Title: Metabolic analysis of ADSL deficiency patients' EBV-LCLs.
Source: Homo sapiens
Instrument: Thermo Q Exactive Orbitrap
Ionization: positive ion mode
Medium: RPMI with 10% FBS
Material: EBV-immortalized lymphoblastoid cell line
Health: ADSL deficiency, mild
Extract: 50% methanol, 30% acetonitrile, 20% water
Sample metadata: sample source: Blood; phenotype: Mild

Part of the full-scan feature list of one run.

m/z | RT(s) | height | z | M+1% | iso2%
235.913 | 531 | 4.3e5 | - | - | -
197.117 | 531 | 1.1e5 | - | - | -
537.166 | 531 | 9.3e4 | - | - | -
118.065 | 531 | 8.1e4 | - | - | -
181.122 | 532 | 9.7e4 | - | - | -
320.243 | 532 | 9.5e4 | - | - | -
212.066 | 533 | 1.1e5 | - | - | -
188.128 | 533 | 9.2e4 | - | - | -
225.123 | 535 | 8.8e4 | - | - | -
145.986 | 536 | 3.8e5 | - | - | -
98.984 | 536 | 2.6e5 | - | - | -
147.984 | 536 | 1.6e5 | - | - | -
199.108 | 536 | 1.2e5 | - | - | -
203.103 | 536 | 1.1e5 | - | - | -
228.084 | 536 | 1.1e5 | - | - | -
191.082 | 536 | 1.0e5 | - | - | -
171.120 | 536 | 1.0e5 | - | - | -
155.082 | 536 | 9.8e4 | - | - | -
115.095 | 536 | 9.7e4 | - | - | -
204.022 | 536 | 8.6e4 | - | - | -
136.062 | 537 | 5.8e5 | - | - | -
111.067 | 537 | 3.5e5 | - | - | -
269.994 | 537 | 1.4e5 | - | - | -
236.149 | 537 | 1.1e5 | - | - | -
262.129 | 537 | 1.1e5 | - | - | -
131.118 | 537 | 8.5e4 | - | - | -
228.123 | 538 | 1.6e5 | - | - | -
212.078 | 538 | 9.6e4 | - | - | -
153.066 | 538 | 8.8e4 | - | - | -
159.996 | 538 | 8.7e4 | - | - | -
520.332 | 540 | 9.4e4 | - | - | -
206.102 | 540 | 9.0e4 | - | - | -
401.248 | 540 | 8.7e4 | - | - | -
164.029 | 541 | 4.8e5 | - | - | -
375.117 | 541 | 1.9e5 | - | - | -
168.077 | 541 | 1.1e5 | - | - | -
311.026 | 542 | 2.5e5 | - | - | -
305.069 | 542 | 1.2e5 | - | - | -
244.079 | 542 | 1.1e5 | - | - | -
251.054 | 542 | 9.4e4 | - | - | -
458.022 | 542 | 8.5e4 | - | - | -
158.097 | 542 | 8.2e4 | - | - | -
596.216 | 542 | 7.9e4 | - | - | -
74.060 | 544 | 6.1e5 | - | - | -
161.092 | 544 | 2.3e5 | - | - | -
186.076 | 544 | 2.2e5 | - | - | -
339.621 | 544 | 2.0e5 | - | - | -
274.092 | 544 | 1.4e5 | - | - | -
216.066 | 545 | 8.7e5 | 1 | 10 | -
385.129 | 545 | 7.2e5 | 1 | 14 | -
258.110 | 545 | 3.4e5 | - | - | -
254.139 | 545 | 1.0e5 | - | - | -
236.113 | 545 | 8.3e4 | - | - | -
310.113 | 546 | 1.5e5 | - | - | -
427.154 | 546 | 1.3e5 | - | - | -
240.171 | 546 | 1.3e5 | - | - | -
215.102 | 546 | 1.1e5 | - | - | -
380.112 | 546 | 9.2e4 | - | - | -
292.102 | 546 | 8.3e4 | - | - | -
447.161 | 546 | 8.3e4 | - | - | -
210.113 | 546 | 8.1e4 | - | - | -
251.175 | 546 | 8.0e4 | - | - | -
233.063 | 547 | 1.9e5 | - | - | -
212.078 | 547 | 1.6e5 | - | - | -
256.175 | 547 | 1.2e5 | - | - | -
231.134 | 547 | 1.1e5 | - | - | -
463.979 | 547 | 1.0e5 | - | - | -
115.095 | 547 | 9.4e4 | - | - | -
174.076 | 547 | 8.6e4 | - | - | -
402.128 | 547 | 8.6e4 | - | - | -
98.060 | 547 | 8.5e4 | - | - | -
264.159 | 547 | 8.2e4 | - | - | -
232.041 | 547 | 8.0e4 | - | - | -
212.103 | 549 | 2.6e5 | - | - | -
126.026 | 549 | 1.6e5 | - | - | -
212.012 | 549 | 1.2e5 | - | - | -
220.182 | 549 | 9.1e4 | - | - | -
125.983 | 549 | 8.7e4 | - | - | -
212.105 | 550 | 4.3e5 | - | - | -
143.118 | 550 | 1.5e5 | - | - | -
171.120 | 550 | 1.2e5 | - | - | -
275.258 | 550 | 8.9e4 | - | - | -
86.060 | 551 | 7.2e5 | - | - | -
189.030 | 551 | 3.7e5 | - | - | -
194.118 | 551 | 3.7e5 | - | - | -
126.016 | 551 | 3.1e5 | - | - | -
98.984 | 551 | 2.7e5 | - | - | -
152.047 | 551 | 2.2e5 | - | - | -
245.080 | 551 | 1.7e5 | - | - | -
172.110 | 551 | 1.3e5 | - | - | -
112.051 | 551 | 1.2e5 | - | - | -
154.086 | 551 | 1.2e5 | - | - | -
171.105 | 551 | 1.1e5 | - | - | -
148.080 | 551 | 1.0e5 | - | - | -
196.097 | 551 | 8.8e4 | - | - | -
169.134 | 551 | 8.1e4 | - | - | -
212.085 | 552 | 4.4e5 | - | - | -
359.092 | 552 | 3.2e5 | - | - | -
80.049 | 552 | 1.5e5 | - | - | -
332.999 | 552 | 1.5e5 | - | - | -
126.060 | 552 | 1.2e5 | - | - | -
401.195 | 552 | 1.2e5 | - | - | -
246.022 | 552 | 1.1e5 | - | - | -
140.071 | 552 | 1.0e5 | - | - | -
527.142 | 552 | 1.0e5 | - | - | -
226.107 | 552 | 9.8e4 | - | - | -
358.164 | 552 | 9.7e4 | - | - | -
308.091 | 552 | 7.9e4 | - | - | -
214.144 | 552 | 7.9e4 | - | - | -
523.048 | 554 | 4.5e5 | - | - | -
126.017 | 554 | 4.2e5 | - | - | -
212.087 | 554 | 3.8e5 | - | - | -
570.179 | 554 | 2.4e5 | - | - | -
170.081 | 554 | 1.9e5 | - | - | -
501.066 | 554 | 1.9e5 | - | - | -
174.113 | 554 | 1.2e5 | - | - | -
400.029 | 554 | 1.1e5 | - | - | -
817.039 | 554 | 1.1e5 | - | - | -
228.269 | 554 | 1.1e5 | - | - | -
218.110 | 554 | 9.5e4 | - | - | -
692.025 | 554 | 8.8e4 | - | - | -
525.043 | 554 | 8.7e4 | - | - | -
189.109 | 554 | 7.9e4 | - | - | -
315.158 | 555 | 8.5e5 | 1 | 11 | -
108.011 | 555 | 5.1e5 | - | - | -
127.021 | 555 | 4.6e5 | - | - | -
195.088 | 555 | 3.8e5 | - | - | -
376.051 | 555 | 3.8e5 | - | - | -
773.077 | 555 | 3.4e5 | - | - | -
169.058 | 555 | 2.8e5 | - | - | -
648.062 | 555 | 2.4e5 | - | - | -
795.058 | 555 | 2.0e5 | - | - | -
273.018 | 555 | 1.8e5 | - | - | -
186.124 | 555 | 1.7e5 | - | - | -
670.043 | 555 | 1.7e5 | - | - | -
626.079 | 555 | 1.2e5 | - | - | -
360.213 | 555 | 1.0e5 | - | - | -
172.133 | 555 | 9.4e4 | - | - | -
734.134 | 555 | 9.2e4 | - | - | -
163.054 | 555 | 9.1e4 | - | - | -
72.081 | 555 | 9.0e4 | - | - | -
214.107 | 555 | 8.4e4 | - | - | -
484.106 | 556 | 5.2e5 | 1 | 9 | -
423.183 | 556 | 2.3e5 | - | - | -
215.094 | 556 | 2.2e5 | - | - | -
212.081 | 556 | 2.1e5 | - | - | -
382.200 | 556 | 1.9e5 | - | - | -
229.118 | 556 | 1.8e5 | - | - | -
145.134 | 556 | 1.4e5 | - | - | -
244.118 | 556 | 1.4e5 | - | - | -
430.071 | 556 | 1.4e5 | - | - | -
141.066 | 556 | 1.4e5 | - | - | -
246.134 | 556 | 1.2e5 | - | - | -
775.071 | 556 | 1.1e5 | - | - | -
229.086 | 556 | 1.0e5 | - | - | -
268.154 | 556 | 9.3e4 | - | - | -
162.076 | 556 | 8.0e4 | - | - | -
398.033 | 557 | 6.9e5 | - | - | -
127.050 | 557 | 2.5e5 | - | - | -
196.080 | 557 | 2.1e5 | - | - | -
187.108 | 557 | 1.9e5 | - | - | -
545.030 | 557 | 1.9e5 | - | - | -
245.150 | 557 | 1.6e5 | - | - | -
212.112 | 557 | 1.6e5 | - | - | -
184.073 | 557 | 1.4e5 | - | - | -
298.097 | 557 | 1.4e5 | - | - | -
421.599 | 557 | 1.3e5 | - | - | -
142.117 | 557 | 1.2e5 | - | - | -
130.123 | 557 | 1.1e5 | - | - | -
217.118 | 557 | 1.0e5 | - | - | -
212.181 | 557 | 1.0e5 | - | - | -
348.028 | 557 | 9.8e4 | - | - | -
191.128 | 557 | 9.6e4 | - | - | -
208.119 | 557 | 8.3e4 | - | - | -
212.106 | 559 | 4.0e5 | - | - | -
126.007 | 559 | 2.2e5 | - | - | -
127.019 | 559 | 2.2e5 | - | - | -
609.120 | 559 | 1.3e5 | - | - | -
476.306 | 559 | 1.3e5 | - | - | -
173.117 | 559 | 1.0e5 | - | - | -
342.202 | 559 | 8.9e4 | - | - | -
262.144 | 559 | 8.3e4 | - | - | -
420.015 | 560 | 3.5e5 | - | - | -
167.082 | 560 | 1.9e5 | - | - | -
506.088 | 560 | 1.4e5 | - | - | -
184.097 | 560 | 1.1e5 | - | - | -
297.148 | 560 | 8.3e4 | - | - | -
214.118 | 560 | 7.8e4 | - | - | -
441.997 | 561 | 2.2e5 | - | - | -
202.107 | 561 | 1.8e5 | - | - | -
196.064 | 561 | 1.3e5 | - | - | -
144.066 | 561 | 1.0e5 | - | - | -
130.050 | 561 | 9.6e4 | - | - | -
160.181 | 561 | 9.4e4 | - | - | -
406.203 | 561 | 9.3e4 | - | - | -
295.000 | 562 | 3.4e5 | - | - | -
168.066 | 562 | 1.2e5 | - | - | -
356.975 | 562 | 8.4e4 | - | - | -
316.982 | 564 | 3.4e5 | - | - | -
211.012 | 564 | 2.5e5 | - | - | -
